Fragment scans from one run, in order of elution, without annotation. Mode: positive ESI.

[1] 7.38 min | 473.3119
<pre>
55.9011 (2)
135.0840 (3)
147.0851 (4)
153.0240 (2)
180.1765 (2)
189.1923 (3)
229.0784 (3)
238.9523 (2)
249.0500 (39)
250.0545 (10)
305.1160 (64)
305.1553 (4)
306.0011 (3)
306.1220 (16)
307.1218 (6)
325.2084 (2)
361.1820 (100)
361.2466 (4)
362.1854 (20)
403.7772 (3)
417.2470 (13)
418.2512 (3)
</pre>

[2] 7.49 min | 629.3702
<pre>
124.0525 (13)
139.0437 (12)
165.0655 (13)
187.1278 (11)
215.1589 (14)
240.0693 (11)
253.2446 (11)
256.2114 (12)
266.2687 (14)
270.2425 (11)
321.0738 (12)
384.1326 (11)
479.2917 (11)
487.3551 (15)
496.2686 (15)
528.6033 (12)
553.3199 (13)
575.3350 (15)
583.5512 (12)
621.4311 (11)
627.5963 (11)
629.3695 (100)
</pre>

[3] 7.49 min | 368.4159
<pre>
123.0800 (9)
124.0747 (10)
125.1224 (7)
138.8820 (7)
175.1230 (11)
194.9706 (9)
198.8457 (10)
226.0964 (8)
230.1200 (9)
243.1286 (12)
249.1295 (9)
253.1592 (7)
259.0835 (7)
272.0778 (13)
295.1446 (9)
310.1747 (9)
314.2177 (11)
324.3068 (14)
326.2778 (12)
344.3618 (10)
352.3495 (13)
368.4159 (100)
</pre>

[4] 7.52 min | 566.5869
<pre>
83.0447 (16)
101.0897 (15)
109.0709 (15)
133.0561 (18)
199.0392 (16)
226.9279 (16)
248.1123 (17)
266.1261 (16)
281.2834 (33)
282.2643 (100)
283.2691 (52)
299.2981 (24)
310.2964 (60)
311.2985 (23)
327.3221 (26)
328.3322 (15)
372.1490 (16)
383.3499 (19)
480.4981 (15)
522.5598 (17)
564.5834 (16)
564.6435 (17)
</pre>

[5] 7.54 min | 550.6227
<pre>
50.8986 (10)
89.0230 (10)
100.0426 (9)
107.0152 (11)
109.0666 (10)
118.0539 (10)
127.0826 (13)
144.0537 (10)
149.0336 (10)
216.8972 (9)
219.1665 (11)
228.1214 (10)
236.8668 (12)
270.2604 (15)
286.1693 (10)
286.2937 (11)
298.3256 (16)
508.5330 (19)
509.5444 (14)
512.6095 (10)
547.3171 (12)
550.6206 (100)
</pre>

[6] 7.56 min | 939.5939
<pre>
302.1748 (11)
374.1527 (12)
392.1566 (29)
415.1689 (11)
471.2287 (16)
527.2996 (35)
528.2939 (21)
581.2321 (14)
637.2878 (22)
638.3118 (11)
675.3522 (11)
693.3658 (13)
694.3701 (24)
731.3976 (11)
733.5132 (12)
749.4261 (13)
750.4288 (20)
768.5771 (12)
804.5395 (20)
805.5591 (22)
937.7484 (28)
939.5952 (100)
</pre>

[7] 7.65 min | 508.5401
<pre>
80.9092 (5)
95.0505 (4)
131.0497 (5)
170.1727 (4)
234.0668 (4)
240.2544 (5)
242.2647 (5)
251.1233 (4)
256.2053 (5)
256.2448 (7)
257.2509 (6)
269.2313 (5)
271.2523 (5)
284.2781 (7)
285.2823 (5)
303.2950 (5)
304.1195 (4)
316.3855 (5)
406.2703 (4)
464.5061 (4)
506.8614 (4)
508.5403 (100)
</pre>

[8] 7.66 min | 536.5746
<pre>
95.0505 (9)
133.0604 (8)
142.1323 (9)
149.1044 (8)
174.9917 (9)
184.0511 (8)
224.0415 (9)
239.7985 (8)
262.2408 (10)
263.2423 (17)
264.2515 (62)
265.2570 (24)
266.2755 (7)
268.2776 (16)
282.2659 (26)
283.2683 (8)
298.2954 (8)
299.0431 (9)
300.3385 (8)
344.9859 (10)
520.4859 (10)
536.5740 (100)
</pre>

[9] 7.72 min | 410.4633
<pre>
124.9709 (10)
150.9599 (11)
159.9782 (11)
163.0864 (10)
168.9916 (9)
176.0449 (9)
179.1556 (10)
186.1986 (10)
191.9836 (15)
203.0023 (12)
214.2264 (11)
226.9309 (10)
229.0172 (10)
236.9036 (8)
246.0011 (11)
253.9535 (10)
259.9832 (9)
281.9909 (10)
303.1942 (9)
340.2749 (9)
381.2154 (10)
410.4632 (100)
</pre>

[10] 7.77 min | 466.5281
<pre>
114.8587 (5)
150.9501 (7)
163.0153 (7)
190.8914 (7)
203.9722 (6)
234.9948 (5)
242.2650 (12)
243.9225 (8)
254.1246 (7)
259.9254 (5)
260.9264 (5)
270.2899 (5)
274.9742 (9)
297.9446 (5)
322.0858 (6)
330.8719 (6)
340.8361 (6)
357.0224 (5)
378.8745 (5)
431.0920 (5)
432.4097 (6)
466.5267 (100)
</pre>

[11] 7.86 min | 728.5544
<pre>
133.0693 (8)
135.0862 (6)
145.9741 (6)
151.1236 (6)
166.0399 (6)
175.2175 (6)
184.0511 (100)
266.2424 (5)
280.9769 (5)
286.6942 (6)
305.2719 (6)
307.2814 (5)
335.9212 (6)
337.2615 (13)
338.2671 (6)
339.2780 (15)
339.3300 (5)
340.2769 (5)
363.2780 (8)
392.2854 (7)
503.7499 (5)
542.4830 (6)
</pre>

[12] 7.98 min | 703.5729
<pre>
81.0289 (11)
115.0421 (9)
121.0674 (10)
123.0864 (11)
124.9754 (13)
126.1340 (10)
167.0946 (10)
168.9373 (12)
184.0506 (100)
186.0493 (10)
192.2012 (10)
213.0233 (11)
255.9851 (10)
337.0954 (9)
337.2633 (10)
339.2782 (11)
351.8163 (9)
439.9494 (9)
549.8594 (10)
557.9017 (10)
600.3036 (9)
660.5571 (9)
</pre>

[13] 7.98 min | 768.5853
<pre>
45.9736 (13)
75.9704 (12)
80.9626 (13)
104.0784 (13)
120.0485 (24)
134.9776 (10)
168.9192 (12)
184.0508 (100)
185.0672 (11)
197.1137 (10)
197.1472 (14)
211.9944 (10)
225.1105 (10)
276.1424 (11)
367.1946 (11)
540.7977 (10)
585.5401 (11)
607.7299 (11)
631.5673 (12)
644.6974 (11)
712.5204 (13)
768.5815 (19)
</pre>

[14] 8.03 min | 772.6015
<pre>
134.9655 (19)
143.0335 (14)
162.0410 (16)
169.0681 (14)
181.1666 (15)
184.0447 (100)
185.0512 (16)
209.0820 (17)
282.1251 (16)
302.1083 (15)
314.0943 (17)
379.0522 (15)
434.2088 (17)
533.2817 (15)
569.7043 (15)
572.9164 (16)
575.8035 (18)
675.0654 (16)
686.7523 (15)
709.4823 (15)
743.9282 (15)
772.5992 (17)
</pre>

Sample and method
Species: Homo sapiens
Acquired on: maXis
Run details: method: C18 reversed-phase, positive ESI, maXis qTOF; material: sputum
Project: Cross Sectional CF Sputum Samples
Tags: cystic fibrosis, sputum
Accession: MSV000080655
